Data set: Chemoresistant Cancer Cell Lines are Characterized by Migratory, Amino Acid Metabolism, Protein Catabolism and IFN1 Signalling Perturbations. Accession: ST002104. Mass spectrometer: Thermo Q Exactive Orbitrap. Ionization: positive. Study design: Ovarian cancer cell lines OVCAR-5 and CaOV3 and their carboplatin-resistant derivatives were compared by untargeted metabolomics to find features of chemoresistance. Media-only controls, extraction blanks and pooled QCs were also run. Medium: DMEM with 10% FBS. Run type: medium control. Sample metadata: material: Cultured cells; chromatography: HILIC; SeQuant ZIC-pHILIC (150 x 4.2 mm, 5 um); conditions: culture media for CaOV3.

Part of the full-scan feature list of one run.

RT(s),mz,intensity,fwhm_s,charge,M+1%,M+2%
938,870.720,2.1e6,5,-,-,-
938,702.756,2.0e6,5,-,-,-
938,556.775,2.0e6,5,-,-,-
938,146.165,2.0e6,136,-,-,-
938,554.778,1.9e6,5,-,-,-
938,308.868,1.7e6,10,-,-,-
938,436.815,1.7e6,5,-,-,-
938,844.697,1.7e6,4,-,-,-
938,288.857,1.6e6,6,-,-,-
938,1012.662,1.6e6,4,-,-,-
938,986.638,1.6e6,4,-,-,-
938,842.701,1.4e6,5,-,-,-
938,724.738,1.4e6,4,-,-,-
938,198.085,1.4e6,7,-,-,-
938,448.786,1.3e6,5,-,-,-
938,722.741,1.3e6,5,-,-,-
938,762.711,1.2e6,4,-,-,-
938,450.783,1.2e6,5,-,-,-
938,536.789,1.1e6,5,-,-,-
938,900.661,1.1e6,4,-,-,-
938,620.769,1.1e6,5,-,-,-
938,212.033,1.0e6,4,-,-,-
938,576.758,1.0e6,4,-,-,-
938,250.910,9.9e5,9,-,-,-
938,516.755,8.9e5,4,-,-,-
938,788.734,8.7e5,4,-,-,-
938,494.773,8.2e5,4,-,-,-
938,478.831,7.6e5,4,-,-,-
938,558.772,7.5e5,4,-,-,-
938,616.728,6.8e5,5,-,-,-
938,578.756,6.7e5,5,-,-,-
939,272.891,4.0e6,7,-,-,-
939,664.782,3.8e6,5,-,-,-
939,356.874,3.7e6,6,-,-,-
939,726.785,3.4e6,5,-,-,-
939,456.799,3.3e6,5,-,-,-
939,334.866,3.1e6,7,-,-,-
939,644.798,2.9e6,5,-,-,-
939,580.800,2.9e6,5,-,-,-
939,748.765,2.6e6,4,-,-,-
939,434.817,2.4e6,5,-,-,-
939,666.780,2.3e6,5,-,-,-
939,582.797,2.3e6,5,-,-,-
939,812.763,2.2e6,5,-,-,-
939,458.796,2.2e6,5,-,-,-
939,952.706,2.1e6,4,-,-,-
939,1036.690,2.0e6,4,-,-,-
939,832.749,1.9e6,5,-,-,-
939,728.780,1.9e6,5,-,-,-
939,896.744,1.9e6,5,-,-,-
939,868.724,1.9e6,5,-,-,-
939,334.891,1.8e6,7,-,-,-
939,750.761,1.8e6,4,-,-,-
939,954.704,1.7e6,4,-,-,-
939,1038.686,1.7e6,4,-,-,-
939,518.800,1.6e6,6,-,-,-
939,808.720,1.5e6,4,-,-,-
939,834.748,1.2e6,5,-,-,-
939,918.729,1.2e6,4,-,-,-
939,602.784,1.1e6,5,-,-,-
939,520.797,9.8e5,4,-,-,-
939,604.780,8.6e5,4,-,-,-
939,540.782,6.9e5,4,-,-,-
940,400.837,3.2e6,6,-,-,-
940,810.768,3.1e6,5,-,-,-
940,978.730,2.9e6,5,-,-,-
940,440.857,2.6e6,6,-,-,-
940,544.828,2.6e6,6,-,-,-
940,894.748,2.4e6,5,-,-,-
940,586.840,2.3e6,6,-,-,-
940,128.940,2.2e6,9,-,-,-
940,980.730,2.1e6,4,-,-,-
940,378.856,2.0e6,5,-,-,-
940,462.838,2.0e6,5,-,-,-
940,1062.716,1.9e6,4,-,-,-
940,1064.711,1.7e6,4,-,-,-
940,418.874,1.4e6,7,-,-,-
940,1084.694,1.3e6,4,-,-,-
940,440.830,1.1e6,5,-,-,-
940,1086.691,1.1e6,4,-,-,-
940,1252.660,9.8e5,4,-,-,-
940,562.764,9.1e5,5,-,-,-
940,889.767,7.9e5,4,-,-,-
941,920.772,3.9e6,6,-,-,-
941,438.833,3.3e6,6,-,-,-
941,1004.754,3.2e6,6,-,-,-
941,628.806,2.7e6,5,-,-,-
941,504.805,2.7e6,6,-,-,-
941,1088.738,2.6e6,6,-,-,-
941,128.945,2.2e6,13,-,-,-
941,482.823,2.1e6,5,-,-,-
941,608.821,2.0e6,7,-,-,-
941,838.785,1.9e6,6,-,-,-
941,754.803,1.9e6,5,-,-,-
941,1006.750,1.7e6,5,-,-,-
941,1026.733,1.5e6,5,-,-,-
941,922.769,1.5e6,7,-,-,-
941,712.788,1.5e6,5,-,-,-
941,1168.675,1.5e6,4,-,-,-
941,650.787,1.3e6,8,-,-,-
941,703.817,1.2e6,5,-,-,-
941,566.804,1.2e6,7,-,-,-
941,1112.722,1.2e6,9,-,-,-
941,1196.702,1.1e6,4,-,-,-
941,1172.716,1.0e6,6,-,-,-
941,373.734,9.7e5,22,-,-,-
941,610.769,9.7e5,5,-,-,-
941,506.803,8.3e5,6,-,-,-
941,128.990,8.0e5,10,-,-,-
941,484.821,7.8e5,5,-,-,-
941,630.802,7.5e5,5,-,-,-
941,964.731,7.4e5,5,-,-,-
941,847.772,6.5e5,4,-,-,-
942,259.025,3.2e6,11,-,-,-
942,1194.703,2.9e6,5,-,-,-
942,1110.719,2.7e6,5,-,-,-
942,942.753,2.4e6,5,1,33,-
942,776.798,1.6e6,4,1,44,-
942,787.799,1.5e6,6,1,55,-
942,796.769,1.3e6,5,-,-,-
942,1090.728,1.3e6,5,-,-,-
942,997.754,1.2e6,8,-,-,-
942,1028.739,1.1e6,5,-,-,-
942,159.076,1.1e6,10,-,-,-
942,882.761,9.3e5,4,-,-,-
942,546.822,9.0e5,7,-,-,-
942,1048.715,8.4e5,5,-,-,-
942,1132.694,8.1e5,5,-,-,-
942,880.749,7.7e5,4,-,-,-
942,966.748,7.5e5,5,-,-,-
943,176.103,3.1e6,10,-,-,-
943,147.998,1.6e6,34,-,-,-
943,818.800,1.5e6,5,1,38,-
943,902.783,1.5e6,4,-,-,-
943,261.023,1.5e6,7,-,-,-
943,347.958,1.4e6,5,-,-,-
943,913.771,1.3e6,6,1,52,-
943,871.781,1.3e6,5,-,-,-
943,829.790,1.2e6,7,1,59,-
943,745.809,1.2e6,5,-,-,-
943,349.956,1.0e6,10,-,-,-
943,1123.730,8.1e5,5,-,-,-
944,748.330,1.2e6,36,-,-,-
944,144.994,1.2e6,4,-,-,-
944,955.763,1.1e6,6,-,-,-
944,488.870,7.9e5,37,-,-,-
945,957.785,2.6e6,31,-,-,-
945,864.795,1.1e6,8,-,-,-
945,718.834,1.1e6,22,-,-,-
945,169.980,8.8e5,44,-,-,-
945,986.767,8.6e5,6,-,-,-
945,444.906,8.2e5,6,-,-,-
945,917.768,7.3e5,8,-,-,-
946,275.914,1.9e6,41,-,-,-
946,1116.746,1.6e6,23,-,-,-
946,550.870,1.4e6,32,-,-,-
946,1083.757,1.4e6,35,-,-,-
946,720.775,1.2e6,43,-,-,-
946,159.996,1.2e6,13,-,-,-
946,86.536,9.1e5,6,-,-,-
946,548.821,6.8e5,23,-,-,-
947,611.869,2.3e6,38,-,-,-
947,549.869,2.2e6,43,-,-,-
947,118.061,1.4e6,12,-,-,-
947,361.942,1.4e6,13,-,-,-
947,382.880,7.8e5,23,-,-,-
947,340.863,7.2e5,43,-,-,-
947,467.907,6.8e5,10,-,-,-
948,801.815,2.9e6,34,-,-,-
948,979.767,2.6e6,29,-,-,-
948,106.050,2.3e6,13,-,-,-
948,1242.706,2.0e6,33,-,-,-
948,696.855,1.2e6,22,-,-,-
948,655.833,1.1e6,34,1,52,-
948,854.294,1.1e6,14,-,-,-
948,780.809,1.1e6,5,-,-,-
948,591.908,1.1e6,9,-,-,-
948,485.944,1.0e6,8,-,-,-
948,675.890,8.7e5,11,-,-,-
948,707.811,7.6e5,21,-,-,-
948,728.321,7.6e5,12,-,-,-
948,507.926,7.2e5,8,-,-,-
948,559.857,6.6e5,10,-,-,-
949,486.838,3.9e6,37,-,-,-
949,128.943,2.9e6,41,-,-,-
949,760.793,2.6e6,33,-,-,-
949,381.904,2.3e6,44,-,-,-
949,150.014,2.1e6,12,-,-,-
949,1125.749,1.6e6,28,-,-,-
949,339.960,1.4e6,11,-,-,-
949,487.869,1.3e6,36,-,-,-
949,569.926,1.2e6,10,-,-,-
949,241.881,9.9e5,16,-,-,-
949,823.796,8.6e5,35,-,-,-
949,653.907,8.5e5,10,-,-,-
949,749.802,7.3e5,7,-,-,-
949,991.762,7.2e5,10,-,-,-
949,190.006,6.9e5,6,-,-,-
950,636.791,2.5e6,34,-,-,-
950,255.978,2.1e6,11,-,-,-
